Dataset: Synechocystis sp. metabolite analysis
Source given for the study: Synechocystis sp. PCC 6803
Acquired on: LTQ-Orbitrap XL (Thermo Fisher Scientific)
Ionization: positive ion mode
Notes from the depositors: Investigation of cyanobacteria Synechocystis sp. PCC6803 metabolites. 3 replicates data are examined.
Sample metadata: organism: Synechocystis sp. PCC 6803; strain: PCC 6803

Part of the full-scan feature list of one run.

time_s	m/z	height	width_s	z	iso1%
1061	1116.319	4.6e4	32	-	-
1061	1128.980	4.5e4	52	-	-
1061	557.654	4.0e4	25	-	-
1061	1629.160	4.0e4	17	-	-
1061	1163.358	3.7e4	23	-	-
1061	1424.115	3.7e4	56	-	-
1061	1383.390	3.7e4	9	-	-
1061	1909.570	3.7e4	11	-	-
1061	194.064	3.7e4	36	-	-
1061	1598.174	3.7e4	23	-	-
1061	1696.431	3.5e4	21	-	-
1061	1195.230	3.5e4	57	-	-
1061	1372.044	3.1e4	15	-	-
1063	546.130	2.0e5	21	1	25
1063	1128.313	1.9e5	48	-	-
1063	546.209	1.7e5	32	1	25
1063	546.111	9.9e4	36	-	-
1063	1222.770	6.4e4	23	1	72
1063	1074.588	6.2e4	25	-	-
1063	568.132	4.7e4	49	-	-
1063	609.212	4.3e4	17	-	-
1063	1689.958	3.9e4	37	-	-
1063	1351.358	3.7e4	52	-	-
1063	176.053	3.5e4	48	-	-
1063	851.722	3.3e4	27	-	-
1065	1062.842	8.1e4	47	-	-
1065	1100.334	5.9e4	13	2	104
1065	573.629	5.4e4	27	-	-
1065	685.252	3.4e4	9	-	-
1065	1597.506	3.3e4	24	-	-
1067	305.145	1.3e5	17	-	-
1067	1131.321	1.0e5	15	1	42
1067	568.172	5.4e4	38	-	-
1067	1153.303	4.3e4	9	-	-
1067	373.172	3.6e4	21	-	-
1067	1654.501	3.6e4	8	-	-
1067	546.301	3.0e4	19	-	-
1069	1115.316	1.9e5	34	-	-
1069	546.140	1.9e5	23	-	-
1069	1431.780	9.8e4	49	-	-
